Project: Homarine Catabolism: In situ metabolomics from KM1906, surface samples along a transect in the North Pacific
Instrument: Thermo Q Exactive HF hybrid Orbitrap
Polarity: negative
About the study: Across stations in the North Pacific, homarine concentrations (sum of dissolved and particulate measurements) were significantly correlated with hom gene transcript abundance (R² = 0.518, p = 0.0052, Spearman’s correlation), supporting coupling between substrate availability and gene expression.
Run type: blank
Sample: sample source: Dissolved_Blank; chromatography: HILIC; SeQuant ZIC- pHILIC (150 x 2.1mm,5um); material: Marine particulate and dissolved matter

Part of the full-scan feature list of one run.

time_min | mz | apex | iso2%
4.59 | 215.082 | 6.8e4 | -
4.59 | 99.019 | 6.6e4 | -
4.61 | 169.098 | 8.5e4 | -
4.61 | 101.023 | 7.7e4 | -
4.61 | 61.036 | 7.5e4 | -
4.61 | 188.093 | 4.7e4 | -
4.62 | 212.131 | 1.5e5 | -
4.62 | 115.003 | 5.2e4 | -
4.64 | 229.000 | 8.5e4 | -
4.64 | 283.630 | 6.6e4 | -
4.64 | 123.965 | 4.7e4 | -
4.67 | 144.975 | 6.8e4 | -
4.67 | 300.904 | 6.3e4 | -
4.67 | 96.008 | 6.1e4 | -
4.70 | 157.011 | 7.2e4 | -
4.70 | 156.943 | 6.5e4 | -
4.72 | 216.921 | 5.0e4 | -
4.73 | 100.985 | 2.1e5 | -
4.73 | 212.876 | 1.5e5 | -
4.75 | 107.049 | 6.3e4 | -
4.76 | 61.998 | 2.2e5 | -
4.76 | 61.002 | 1.5e5 | -
4.76 | 206.163 | 8.9e4 | -
4.76 | 68.013 | 6.8e4 | -
4.78 | 238.127 | 6.5e4 | -
4.79 | 227.066 | 7.6e4 | -
4.79 | 127.039 | 5.0e4 | -
4.81 | 313.931 | 2.9e5 | -
4.82 | 257.936 | 9.6e4 | -
4.82 | 101.023 | 6.6e4 | -
4.82 | 169.086 | 5.3e4 | -
4.86 | 190.001 | 1.4e5 | -
4.86 | 227.202 | 8.8e4 | -
4.86 | 236.953 | 7.9e4 | -
4.87 | 85.028 | 2.4e5 | -
4.89 | 112.998 | 6.5e4 | -
4.90 | 120.056 | 2.7e5 | -
4.92 | 256.236 | 1.9e5 | -
4.95 | 281.249 | 1.1e5 | -
4.98 | 212.235 | 2.8e5 | -
